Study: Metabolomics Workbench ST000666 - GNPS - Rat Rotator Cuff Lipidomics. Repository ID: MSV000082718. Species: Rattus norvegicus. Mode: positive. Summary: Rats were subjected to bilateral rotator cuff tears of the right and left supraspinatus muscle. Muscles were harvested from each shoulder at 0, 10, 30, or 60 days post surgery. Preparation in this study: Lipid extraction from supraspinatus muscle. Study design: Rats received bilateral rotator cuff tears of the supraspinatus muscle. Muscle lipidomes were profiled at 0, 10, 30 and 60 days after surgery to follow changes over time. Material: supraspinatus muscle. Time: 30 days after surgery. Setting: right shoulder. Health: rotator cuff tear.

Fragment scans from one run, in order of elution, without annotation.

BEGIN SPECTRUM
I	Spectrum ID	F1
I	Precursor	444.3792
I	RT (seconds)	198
59.0634=100|169.0238=23|184.0760=9|195.0381=7|217.0175=69|274.9736=13
275.0092=18|310.2168=14|311.2924=10|315.1784=12|321.1422=7|324.2196=6
325.3073=9|327.2202=8|328.2198=8|338.9692=21|350.3048=6|399.2504=7
411.0489=43|420.9726=11|421.1898=8|421.2362=28|421.2566=10|421.2804=47
421.3310=16|421.3534=13|427.2984=12|444.3786=84
END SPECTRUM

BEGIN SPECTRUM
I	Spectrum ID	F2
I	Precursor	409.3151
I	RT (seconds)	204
149.1324=3|151.0750=33|161.1301=2|163.1509=2|165.0897=3|175.1481=2
177.0901=2|189.0891=3|189.1647=2|191.1065=16|195.0364=3|203.1043=4
203.1774=7|205.1244=2|217.1191=5|231.1384=2|245.2298=2|259.1680=3
273.1838=2|327.2263=3|349.2411=25|353.2489=3|367.2543=11|381.2728=2
391.3029=3|391.3483=2|392.3480=2|409.3112=100
END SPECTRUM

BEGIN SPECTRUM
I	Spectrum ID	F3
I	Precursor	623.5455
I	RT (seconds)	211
59.0640=6|149.0223=16|167.0326=3|184.0735=1|195.0353=3|196.0425=1
197.0417=2|212.1643=5|230.1753=9|279.1590=3|319.2974=1|330.9578=1
336.3277=7|371.0561=3|373.0657=2|390.9653=1|391.1519=1|391.2828=11
391.3471=1|408.9920=2|429.1170=2|429.2463=1|525.3835=2|563.2655=1
565.4957=6|579.2084=1|621.5820=1|623.5484=100
END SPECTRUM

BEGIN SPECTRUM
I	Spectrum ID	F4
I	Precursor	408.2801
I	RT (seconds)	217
149.0606=4|312.3166=4|332.2939=100|348.2557=13|366.2686=39|408.2803=67
END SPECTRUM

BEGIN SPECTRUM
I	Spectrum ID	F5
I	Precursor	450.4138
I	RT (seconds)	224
59.0629=8|149.0220=6|151.0960=22|201.0459=5|219.0568=7|279.0938=22
347.3165=100|433.3896=27|450.4183=30
END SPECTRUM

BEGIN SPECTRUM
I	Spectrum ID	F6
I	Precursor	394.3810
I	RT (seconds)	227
59.0626=100|146.8725=9|148.8886=11|149.0228=7|150.0265=8|195.1227=7
232.9835=23|250.9939=24|269.0052=22|293.0036=27|311.0158=53|329.0206=6
353.0600=4|394.3784=22
END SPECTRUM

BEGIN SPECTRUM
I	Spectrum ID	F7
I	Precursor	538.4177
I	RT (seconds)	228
104.1081=2|184.0722=5|195.1223=1|226.9538=2|232.9848=1|250.9930=4
269.0050=14|283.0182=1|287.0135=4|292.0135=1|293.0063=3|311.0155=19
329.0222=2|353.0194=1|353.0638=2|377.3246=1|394.0783=2|394.1836=1
394.2441=3|394.2758=1|394.3382=1|394.3760=8|462.3602=2|479.3445=1
503.4608=1|520.4526=1|536.7267=2|538.4246=100
END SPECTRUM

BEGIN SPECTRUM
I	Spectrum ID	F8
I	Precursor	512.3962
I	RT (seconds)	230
155.0699=10|317.3240=8|323.3314=14|327.2021=7|333.3165=9|335.3333=14
361.3087=5|361.3463=8|363.3258=16|379.3579=56|381.3365=9|389.3414=13
403.3600=6|407.3517=16|417.3395=9|421.3683=100|423.3820=4|431.3512=20
433.3667=9|435.3506=7|449.3628=45|459.3496=6|467.3729=52|477.3581=48
495.3685=61|512.3989=82
END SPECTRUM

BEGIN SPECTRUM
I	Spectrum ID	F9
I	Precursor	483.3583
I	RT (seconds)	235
59.0633=26|167.0647=4|195.0375=4|199.1011=2|207.1016=2|283.1790=8
284.1777=11|363.2225=2|371.9123=2|423.2803=3|441.9874=10|448.4362=3
466.2454=1|466.3825=1|466.3983=1|483.3577=100
END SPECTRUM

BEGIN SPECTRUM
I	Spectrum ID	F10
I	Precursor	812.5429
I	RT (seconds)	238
184.0726=12|324.3268=8|369.3844=10|616.1818=2|617.1805=8|618.0073=3
618.1835=29|671.4911=1|794.5232=3|812.5434=100
END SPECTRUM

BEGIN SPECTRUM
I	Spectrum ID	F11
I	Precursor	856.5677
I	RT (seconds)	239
184.0726=11|617.1816=1|618.1845=5|794.5270=1|796.5518=1|812.2125=5
812.5432=16|838.5627=2|856.5731=100
END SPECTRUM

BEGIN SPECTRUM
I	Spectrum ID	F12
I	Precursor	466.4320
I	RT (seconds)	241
59.0624=4|333.3188=9|351.3264=10|377.3430=4|417.3416=7|439.3406=19
445.3802=5|461.2609=4|461.3255=31|463.3199=100
END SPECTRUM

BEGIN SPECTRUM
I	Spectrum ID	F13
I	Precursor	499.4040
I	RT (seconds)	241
59.0627=10|283.1722=5|439.3432=13|445.3948=6|461.3363=18|463.3112=43
463.3820=12|466.3732=4|466.4459=4|497.2176=8|497.2488=5|497.3947=100
497.4321=8|497.4539=7|499.3999=17
END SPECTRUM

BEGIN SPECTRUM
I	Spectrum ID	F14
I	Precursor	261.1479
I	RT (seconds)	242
59.0656=13|98.9733=83|98.9820=35|99.9786=16|140.0017=79|141.0081=27
141.0510=47|158.9949=14|159.0314=100|160.0366=75|177.0442=30|177.0807=26
178.0442=15|201.0456=42|219.0582=15|219.1235=8|246.0834=9
END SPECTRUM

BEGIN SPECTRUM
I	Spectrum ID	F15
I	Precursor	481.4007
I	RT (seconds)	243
59.0629=22|255.2427=5|289.2870=5|290.2924=7|307.2966=5|308.3029=13
325.2285=6|325.3300=100|481.3993=52
END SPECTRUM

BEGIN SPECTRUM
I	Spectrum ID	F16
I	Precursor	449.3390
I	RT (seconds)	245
59.0628=78|195.0339=4|255.0016=7|269.0057=12|279.1599=7|301.1389=8
311.0142=12|388.9776=4|391.2855=21|413.2664=100|413.3473=4|449.3359=47
END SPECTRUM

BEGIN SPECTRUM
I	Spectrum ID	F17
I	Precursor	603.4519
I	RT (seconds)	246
59.0638=11|338.3068=25|413.2667=27|413.2947=8|415.3369=100|445.0212=13
449.0261=7|449.3314=29|449.3933=4|527.3898=49|545.2729=11|545.4077=42
603.4564=84
END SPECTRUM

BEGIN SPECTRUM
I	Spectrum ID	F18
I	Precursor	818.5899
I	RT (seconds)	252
184.0727=15|335.2586=1|419.3519=2|461.3652=2|479.3737=4|635.4672=2
759.4606=1|782.5679=1|800.5847=15|818.5927=100
END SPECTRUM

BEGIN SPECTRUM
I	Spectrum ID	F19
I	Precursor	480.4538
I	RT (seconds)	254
59.0629=30|153.0540=2|165.0901=2|195.0341=3|223.0649=4|225.0430=3
286.3146=3|297.0816=3|299.0615=6|339.2885=2|355.0766=2|379.2865=2
397.2998=2|417.3706=1|418.3741=1|420.3573=14|445.3583=2|445.4048=1
462.3645=7|462.3934=4|462.4340=5|463.3808=22|480.4524=100
END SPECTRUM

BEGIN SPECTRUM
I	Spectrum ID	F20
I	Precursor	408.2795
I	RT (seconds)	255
55.0577=4|69.0743=5|135.1161=4|147.1149=4|149.0238=16|161.1331=6
170.1542=5|184.1682=5|191.1747=6|195.0362=8|195.1229=14|212.2037=7
214.1541=11|226.2261=4|252.2354=6|279.1639=5|301.2882=14|319.2997=62
336.3256=100|372.3078=16|408.2810=96
END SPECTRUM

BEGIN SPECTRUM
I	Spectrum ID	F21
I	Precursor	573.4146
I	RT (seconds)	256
59.0665=16|195.0342=16|195.1248=8|235.0703=5|269.0016=6|279.1631=4
294.9883=4|301.2875=9|319.2741=5|319.3064=36|327.0422=21|336.3272=58
339.1832=8|387.3511=8|404.3931=5|405.3437=10|405.3716=66|408.2773=58
408.3627=12|422.2487=6|422.2644=13|422.3148=18|422.3437=26|422.4029=100
429.0376=9|573.4185=26
END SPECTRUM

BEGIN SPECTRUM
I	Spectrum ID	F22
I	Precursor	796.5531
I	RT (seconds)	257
184.0729=14|613.4829=1|655.4920=1|762.5079=2|778.5317=5|780.5298=30
780.6996=3|796.5482=100
END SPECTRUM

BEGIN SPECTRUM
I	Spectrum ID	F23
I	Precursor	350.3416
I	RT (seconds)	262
55.0567=1|57.0719=1|67.0569=3|151.1076=4|196.1697=1|321.3205=6
350.3434=100
END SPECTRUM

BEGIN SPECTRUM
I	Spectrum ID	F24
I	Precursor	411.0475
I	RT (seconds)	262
217.0180=100|350.3437=13|411.0485=12
END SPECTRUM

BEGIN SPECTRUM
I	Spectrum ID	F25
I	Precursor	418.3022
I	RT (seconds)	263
217.0180=100|350.3406=7|377.2721=27|411.0461=17
END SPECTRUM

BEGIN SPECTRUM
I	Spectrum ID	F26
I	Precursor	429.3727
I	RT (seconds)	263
165.0915=7|175.1125=2|191.1046=3|195.0357=17|217.0177=37|235.0748=4
268.9460=2|329.0072=3|350.3741=2|371.0536=38|377.2742=51|383.3667=2
393.3452=2|395.2859=13|401.3366=3|409.3005=3|411.0514=11|411.3633=4
418.2576=2|418.3195=3|418.3808=5|429.3730=100
END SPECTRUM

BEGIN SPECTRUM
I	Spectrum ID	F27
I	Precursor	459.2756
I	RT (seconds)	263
195.0371=15|217.0161=6|329.0090=5|371.0550=36|377.2738=46|393.3480=5
395.2826=9|411.3605=10|418.3029=5|429.2539=6|429.3744=100|459.2761=34
END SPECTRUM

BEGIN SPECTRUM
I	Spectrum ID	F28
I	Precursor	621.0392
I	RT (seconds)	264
146.8721=6|195.0346=4|217.0173=7|232.9806=11|250.9911=5|269.0022=7
324.9080=8|329.0081=5|342.9166=17|360.9320=5|371.0566=24|377.2739=58
393.3446=8|395.2849=8|411.3626=3|418.2819=6|427.0104=46|429.3174=5
429.3750=84|437.3304=9|445.0205=67|459.2807=48|459.3130=5|459.4039=9
506.3637=5|560.9606=11|603.0333=58|621.0418=100
END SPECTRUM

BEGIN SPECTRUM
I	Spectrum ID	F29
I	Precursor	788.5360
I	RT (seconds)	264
184.0736=100|269.0024=11|342.9173=18|360.9282=14|371.0565=15|377.2701=14
427.0162=27|428.0393=4|429.3766=38|445.0234=91|459.2757=27|487.0740=7
603.0262=54|620.3541=8|621.0431=86|621.0811=10|770.5331=17
END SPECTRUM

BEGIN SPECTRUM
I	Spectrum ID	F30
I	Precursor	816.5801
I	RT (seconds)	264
184.0732=19|445.0237=2|603.0296=2|621.0438=3|788.5460=36|788.6046=6
798.5580=3|816.5759=100
END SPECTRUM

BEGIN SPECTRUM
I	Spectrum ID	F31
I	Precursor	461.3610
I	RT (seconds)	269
360.3243=12|374.2744=5|376.2895=23|392.2852=8|394.3015=62|436.3104=100
436.3550=6
END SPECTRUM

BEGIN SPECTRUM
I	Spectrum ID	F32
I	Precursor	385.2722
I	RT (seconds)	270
303.3055=11|337.2814=4|344.3506=100|367.3397=7|376.2931=9|385.2741=41
END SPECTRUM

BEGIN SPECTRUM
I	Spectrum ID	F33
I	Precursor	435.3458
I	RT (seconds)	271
153.0538=25|179.1035=6|209.1146=5|221.1152=5|225.1102=5|253.1418=5
263.1994=5|281.1754=6|295.1910=17|303.3059=9|309.2050=10|323.2305=9
337.2347=10|337.2497=5|338.3417=6|344.3506=95|351.2573=9|361.2716=6
365.2725=13|367.3375=13|376.2943=12|379.2828=6|385.2752=54|385.3452=14
394.3047=9|396.3938=27|417.3312=10|435.3515=100
END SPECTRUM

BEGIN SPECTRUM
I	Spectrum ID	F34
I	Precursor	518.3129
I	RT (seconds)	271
153.0538=12|177.1228=7|179.1069=7|180.9776=24|221.1171=7|235.1712=6
253.1472=6|277.1805=6|281.1720=9|291.2056=10|295.1944=8|303.2943=6
309.2052=9|337.2406=6|338.3387=9|344.3530=59|351.2613=8|360.3248=75
365.2695=9|375.3315=8|376.2958=7|379.2849=12|385.2753=48|385.3482=16
394.3066=7|396.3974=14|435.3505=100|518.3168=56
END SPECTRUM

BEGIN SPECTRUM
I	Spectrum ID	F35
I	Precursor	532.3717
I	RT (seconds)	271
195.0360=100|344.3546=9|360.3266=13|435.3480=11|518.3181=13
END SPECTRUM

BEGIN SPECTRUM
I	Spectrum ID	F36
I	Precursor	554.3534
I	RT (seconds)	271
195.0356=100|217.0184=60|360.3251=18|435.3493=15|518.3119=11|554.3575=13
END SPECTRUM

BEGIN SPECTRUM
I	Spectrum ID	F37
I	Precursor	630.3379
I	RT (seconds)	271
195.0353=44|217.0184=73|232.9833=21|250.9946=13|269.0009=6|293.0045=15
311.0149=13|360.3249=17|385.2700=4|435.3474=8|518.3091=10|554.3482=18
554.5051=6|570.3199=100|630.3399=46
END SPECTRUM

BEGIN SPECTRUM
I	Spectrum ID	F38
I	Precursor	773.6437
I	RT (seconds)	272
184.0729=22|376.2913=6|436.3109=100|570.3192=5|758.5682=23|773.6484=68
END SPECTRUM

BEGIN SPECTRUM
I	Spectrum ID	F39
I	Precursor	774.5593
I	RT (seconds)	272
184.0733=26|376.2899=6|394.3014=9|436.3121=100|437.3138=22|756.5563=52
758.5696=7|772.5471=46|774.5654=59
END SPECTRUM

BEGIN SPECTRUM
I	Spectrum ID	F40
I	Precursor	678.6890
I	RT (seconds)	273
184.0728=15|304.3094=7|305.3130=4|321.3158=5|322.3199=13|323.3234=11
324.3266=5|338.3414=41|339.3461=100|340.3494=100|341.3524=32|617.1825=5
618.1825=21|673.3990=5|673.5293=71|678.6898=90
END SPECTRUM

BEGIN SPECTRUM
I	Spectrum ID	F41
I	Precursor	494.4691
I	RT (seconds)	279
59.0628=48|165.0899=32|189.1266=5|203.1086=5|203.1801=7|205.1248=18
231.1361=9|324.3294=9|366.2368=7|369.3547=74|369.3839=12|376.2834=5
394.3002=6|405.3255=10|423.3265=100|423.4245=4|434.0397=7|436.3091=26
494.4698=73
END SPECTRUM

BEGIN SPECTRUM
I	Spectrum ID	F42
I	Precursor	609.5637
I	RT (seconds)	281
59.0629=11|196.1709=3|213.1950=2|214.1785=1|272.2338=27|415.2107=5
433.4073=7|498.4070=2|499.4306=1|533.5079=13|573.4162=2|607.6483=2
609.5692=100
END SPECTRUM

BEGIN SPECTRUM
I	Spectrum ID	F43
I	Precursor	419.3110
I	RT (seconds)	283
71.0875=8|149.0223=30|275.1656=5|279.0925=6|293.1775=4|337.2740=100
419.3173=18
END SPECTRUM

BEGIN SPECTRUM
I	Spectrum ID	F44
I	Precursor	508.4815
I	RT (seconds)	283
149.0226=24|275.1666=13|293.1767=8|295.0468=4|337.2733=100|419.3195=28
419.3573=8|508.4874=5
END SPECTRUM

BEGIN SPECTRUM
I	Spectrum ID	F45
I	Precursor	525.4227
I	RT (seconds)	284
59.0622=22|195.0359=8|275.1635=7|293.1778=6|295.0356=9|314.3400=7
332.9927=9|337.2752=100|383.2839=4|419.3230=59|419.3695=9|464.9741=5
508.1861=5|508.2966=10|508.3414=8|508.3705=5|508.3887=5|508.4522=8
508.4744=7|508.5146=6|508.5362=5|525.4241=33
END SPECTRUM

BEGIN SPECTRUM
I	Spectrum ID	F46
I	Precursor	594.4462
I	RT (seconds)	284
104.1092=1|184.0730=21|195.0349=2|256.9679=1|337.2769=7|397.3813=16
419.3148=2|487.0612=1|505.0661=1|508.3188=2|508.4214=1|508.4856=2
525.1839=2|525.2145=2|525.3497=2|525.3797=4|525.4294=5|525.4667=2
525.4904=2|576.4352=6|592.5727=1|594.4517=100
END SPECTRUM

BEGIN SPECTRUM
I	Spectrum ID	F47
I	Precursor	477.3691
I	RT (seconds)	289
59.0625=32|165.0901=21|177.0918=5|191.1072=5|195.0366=6|203.1109=5
205.1210=5|269.0050=5|314.9865=4|389.3404=5|399.3253=5|410.4209=6
417.3356=9|427.2778=7|427.3584=100|431.3495=6|435.3564=5|436.3108=5
445.0246=5|449.3628=6|477.3655=37
END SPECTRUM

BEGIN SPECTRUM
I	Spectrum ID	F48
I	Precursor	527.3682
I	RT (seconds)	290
165.0891=7|191.1077=4|203.1040=11|231.1376=7|269.0049=9|360.9257=6
384.9673=5|409.3582=6|427.0159=19|427.3582=68|443.9883=5|445.0230=45
445.3695=48|467.3490=5|477.3613=10|487.0287=7|487.0606=4|487.2185=6
487.3795=100|527.3743=93
END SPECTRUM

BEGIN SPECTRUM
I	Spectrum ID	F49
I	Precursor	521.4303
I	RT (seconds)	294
59.0631=42|165.0876=3|166.0904=2|174.1184=2|195.0369=11|264.2679=4
403.2856=4|417.0187=3|417.0504=2|417.3126=2|435.3343=4|461.0527=2
461.3010=8|463.2573=3|463.3514=2|463.3939=2|479.2890=4|503.4263=3
504.3043=4|521.4347=100
END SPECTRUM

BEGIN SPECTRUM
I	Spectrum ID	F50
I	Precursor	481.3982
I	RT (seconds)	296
59.0628=21|249.1878=4|277.2162=6|289.2903=5|371.0558=6|385.3468=11
399.3654=15|403.3607=14|415.3572=8|417.3749=26|427.3571=21|429.3739=5
445.3325=18|445.3680=100|446.3774=14|464.3813=14|481.4037=19
END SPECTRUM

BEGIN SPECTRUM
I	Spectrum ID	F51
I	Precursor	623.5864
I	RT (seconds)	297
59.0620=18|210.1813=4|286.2534=22|361.3059=11|371.0541=12|399.3684=8
403.3572=16|404.3651=12|415.3508=6|415.3724=5|417.3761=25|427.3557=17
429.3855=5|440.3863=4|445.3257=11|445.3686=100|446.3708=23|464.3853=31
464.4195=5|481.2122=5|481.4055=47|547.5059=7|547.5278=7|623.5872=77
END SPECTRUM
